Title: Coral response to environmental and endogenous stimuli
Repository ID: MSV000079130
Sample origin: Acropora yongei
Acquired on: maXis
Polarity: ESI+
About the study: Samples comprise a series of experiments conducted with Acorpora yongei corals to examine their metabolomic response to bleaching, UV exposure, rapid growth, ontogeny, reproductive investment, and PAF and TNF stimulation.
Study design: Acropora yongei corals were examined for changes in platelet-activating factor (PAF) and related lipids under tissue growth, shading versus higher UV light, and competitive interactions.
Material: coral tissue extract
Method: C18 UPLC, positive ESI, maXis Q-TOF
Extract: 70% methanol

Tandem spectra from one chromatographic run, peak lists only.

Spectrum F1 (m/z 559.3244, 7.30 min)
145.053=100, 179.035=57, 185.074=56
285.064=60, 286.905=65, 307.079=52
354.355=58, 376.869=62, 417.652=65
431.351=65, 441.951=56, 459.317=51
501.321=54, 514.118=55, 534.284=57
535.347=56, 557.343=55, 557.405=64

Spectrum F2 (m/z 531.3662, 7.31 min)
158.967=45, 173.995=39, 184.033=50
184.076=38, 192.961=45, 242.925=42
255.008=40, 339.288=99, 340.291=90
366.296=43, 370.332=39, 432.199=39
441.234=59, 444.251=41, 459.252=59
473.303=85, 499.241=39, 529.335=100

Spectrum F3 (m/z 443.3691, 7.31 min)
95.084=68, 101.094=48, 104.107=54
105.071=50, 107.083=58, 121.099=75
147.113=57, 163.149=55, 184.075=52
185.049=50, 189.168=52, 204.941=49
207.200=48, 211.147=100, 217.181=49
245.136=52, 257.157=50, 307.044=51

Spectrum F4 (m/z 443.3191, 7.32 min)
123.117=37, 141.073=41, 149.135=40
157.108=40, 161.131=50, 173.130=41
175.147=58, 187.074=44, 191.111=44
199.142=100, 200.160=49, 237.167=37
239.997=42, 282.155=37, 297.218=39
317.177=37, 404.142=42, 407.358=55

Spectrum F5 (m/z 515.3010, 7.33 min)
103.079=71, 158.967=92, 164.995=67
174.949=85, 179.069=97, 226.949=71
315.147=76, 364.391=87, 367.028=68
381.259=71, 421.287=72, 435.200=69
455.305=72, 464.327=75, 467.191=100
474.325=76, 499.357=83, 512.941=71

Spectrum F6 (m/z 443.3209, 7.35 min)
109.103=62, 117.074=84, 133.098=100
137.135=65, 141.088=71, 158.085=64
159.118=63, 167.072=70, 173.104=68
175.112=70, 183.130=68, 213.163=66
227.865=61, 243.068=68, 251.184=61
255.205=63, 281.193=65, 405.150=83

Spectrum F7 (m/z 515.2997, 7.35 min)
131.088=94, 136.067=64, 151.073=68
173.044=78, 176.073=69, 184.075=72
227.202=78, 310.678=93, 315.146=79
316.136=83, 317.106=81, 387.667=100
409.254=67, 419.229=78, 431.269=76
469.169=67, 470.286=65, 484.365=71

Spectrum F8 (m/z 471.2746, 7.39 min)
97.032=63, 135.001=61, 169.020=57
184.075=58, 187.118=56, 197.052=53
203.121=52, 207.040=61, 207.114=55
229.074=55, 233.119=60, 263.063=60
264.278=60, 268.207=54, 271.109=54
425.278=55, 451.398=60, 464.360=100

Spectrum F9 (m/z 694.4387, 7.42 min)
150.029=9, 171.156=11, 184.073=100
200.949=15, 256.080=9, 257.952=9
265.120=10, 298.068=10, 335.269=10
405.335=9, 424.295=10, 462.274=10
511.400=15, 512.396=11, 549.362=9
568.496=10, 654.334=10, 691.446=13

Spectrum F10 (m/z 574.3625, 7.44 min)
104.107=69, 113.129=10, 139.079=9
146.984=40, 184.074=15, 305.126=9
311.170=10, 319.133=17, 369.342=23
370.339=14, 398.705=10, 432.101=8
515.312=100, 515.410=9, 515.447=9
516.314=43, 517.948=9, 518.320=9

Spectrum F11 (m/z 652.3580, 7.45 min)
116.109=9, 127.077=18, 155.007=14
184.075=85, 201.108=19, 201.133=10
221.118=10, 242.039=14, 342.313=11
403.340=9, 437.770=13, 467.374=100
467.436=10, 468.375=36, 469.380=11
543.632=10, 634.598=10, 650.450=19

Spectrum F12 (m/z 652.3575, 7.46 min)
104.107=7, 123.066=8, 147.117=7
184.072=100, 185.074=13, 199.055=7
201.117=7, 214.107=14, 230.100=8
252.121=7, 267.266=11, 276.018=8
467.373=85, 468.376=26, 469.373=10
470.384=11, 506.364=7, 585.252=10

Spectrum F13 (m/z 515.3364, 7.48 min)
113.141=50, 159.965=100, 168.963=52
201.042=64, 222.964=49, 226.949=49
256.899=57, 311.120=57, 314.195=52
318.244=54, 333.675=59, 377.201=50
459.472=57, 469.331=65, 491.233=68
495.317=58, 501.190=53, 513.373=52

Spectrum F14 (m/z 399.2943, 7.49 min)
122.097=100, 132.993=76, 151.144=60
154.935=70, 158.999=62, 159.110=79
183.102=73, 194.932=69, 204.084=67
245.151=63, 252.952=64, 255.081=60
273.191=69, 296.298=70, 301.103=66
309.255=83, 328.703=60, 382.305=66

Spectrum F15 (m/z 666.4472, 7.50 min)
142.077=11, 174.949=11, 184.073=100
195.007=13, 226.950=13, 251.230=11
265.966=12, 304.243=11, 306.099=14
324.885=13, 337.167=11, 365.166=12
395.242=13, 398.227=12, 481.397=17
510.212=11, 517.317=11, 535.420=11

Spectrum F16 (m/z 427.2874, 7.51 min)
95.091=42, 107.086=77, 109.102=88
123.081=42, 125.008=51, 125.097=45
128.059=42, 135.119=47, 149.130=63
158.962=41, 172.126=40, 184.070=100
191.179=40, 199.150=51, 215.173=47
235.153=60, 305.201=40, 411.322=44

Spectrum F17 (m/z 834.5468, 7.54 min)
184.073=100, 222.091=16, 233.213=13
242.934=13, 244.973=13, 374.300=12
391.262=13, 430.911=12, 437.298=12
458.201=12, 493.348=13, 678.469=16
695.348=12, 771.381=14, 779.483=13
780.542=13, 831.535=15, 832.580=21

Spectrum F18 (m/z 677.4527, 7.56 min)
184.073=100, 227.126=12, 251.171=12
252.162=12, 404.919=14, 451.221=12
477.392=17, 477.468=14, 493.381=13
514.459=15, 532.476=13, 550.480=46
551.486=24, 591.425=13, 618.205=12
674.468=15, 675.419=13, 675.466=19

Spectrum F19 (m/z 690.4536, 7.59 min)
135.001=15, 137.053=18, 154.085=48
172.095=17, 180.125=16, 184.072=100
242.122=17, 271.093=16, 377.313=16
434.755=18, 435.336=18, 436.267=18
439.323=18, 443.257=16, 480.376=17
510.416=45, 616.206=18, 681.775=16

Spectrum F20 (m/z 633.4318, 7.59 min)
155.104=19, 184.073=100, 226.116=20
226.950=52, 252.063=22, 256.255=20
341.294=19, 349.702=25, 377.074=29
377.301=24, 380.152=21, 383.706=21
399.216=23, 402.144=21, 426.762=26
478.324=24, 573.284=20, 585.919=20

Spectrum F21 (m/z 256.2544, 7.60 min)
94.073=22, 95.085=23, 102.091=100
109.098=48, 111.078=20, 116.108=67
117.112=26, 128.104=25, 130.120=41
144.135=42, 149.129=21, 152.148=23
173.174=24, 201.208=22, 208.046=22
213.923=26, 227.057=24, 254.242=23

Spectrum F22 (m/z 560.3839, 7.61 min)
104.106=44, 173.082=12, 184.075=9
186.133=10, 220.935=13, 227.129=16
238.098=10, 257.904=9, 280.092=9
305.149=10, 305.239=11, 308.185=9
436.387=11, 477.275=9, 500.134=13
501.331=100, 502.334=39, 558.405=10

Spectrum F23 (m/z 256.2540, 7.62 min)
89.073=17, 102.092=100, 103.101=18
105.066=21, 107.087=15, 114.091=12
116.106=25, 129.113=17, 130.122=21
130.930=10, 144.133=14, 147.083=9
158.150=15, 171.117=12, 172.162=16
180.141=5, 254.248=10

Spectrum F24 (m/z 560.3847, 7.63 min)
104.107=35, 105.107=10, 146.979=16
173.124=10, 216.109=11, 233.076=13
252.089=12, 288.928=12, 305.250=12
354.898=12, 442.227=10, 501.079=9
501.329=100, 502.334=46, 503.347=13
505.266=11, 529.295=11, 558.335=12

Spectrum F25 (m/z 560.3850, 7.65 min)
104.107=47, 105.112=12, 107.963=12
200.952=14, 206.114=11, 222.006=10
249.150=12, 277.100=11, 277.183=11
339.284=13, 380.342=26, 398.363=12
411.320=11, 459.249=11, 492.311=12
501.332=100, 502.342=24, 558.332=11

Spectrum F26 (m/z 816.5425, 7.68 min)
150.089=9, 184.072=100, 190.059=9
358.312=11, 437.241=13, 455.327=9
478.883=12, 506.346=10, 507.193=11
568.816=10, 616.519=11, 625.829=9
761.375=9, 780.444=10, 798.561=11
813.517=12, 813.687=10, 814.566=12

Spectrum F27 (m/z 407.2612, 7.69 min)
135.015=51, 149.023=48, 149.096=49
163.015=56, 177.157=50, 183.094=50
184.071=100, 206.909=46, 226.917=50
240.145=47, 241.086=65, 253.957=81
281.173=99, 295.154=97, 296.158=57
347.307=53, 353.087=49, 405.292=51

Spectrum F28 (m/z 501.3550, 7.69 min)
149.135=61, 158.961=100, 185.011=71
210.965=71, 219.121=69, 247.059=69
282.075=75, 299.055=70, 371.131=63
400.661=68, 439.253=61, 444.344=63
445.250=71, 445.284=62, 461.232=64
463.315=74, 463.770=70, 499.338=92

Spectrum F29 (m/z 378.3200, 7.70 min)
109.099=16, 123.117=23, 155.087=32
157.102=100, 158.103=19, 159.118=51
160.118=15, 161.125=17, 178.030=16
179.035=24, 185.125=14, 197.132=19
206.931=15, 243.084=15, 287.090=19
327.053=17, 341.681=14, 376.224=18

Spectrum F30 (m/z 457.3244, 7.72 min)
107.052=65, 119.088=72, 121.066=68
137.058=70, 147.084=78, 165.062=83
175.073=68, 184.069=100, 197.092=73
229.078=73, 237.043=68, 244.115=89
245.068=75, 313.208=68, 313.269=83
340.237=74, 362.199=65, 389.252=67
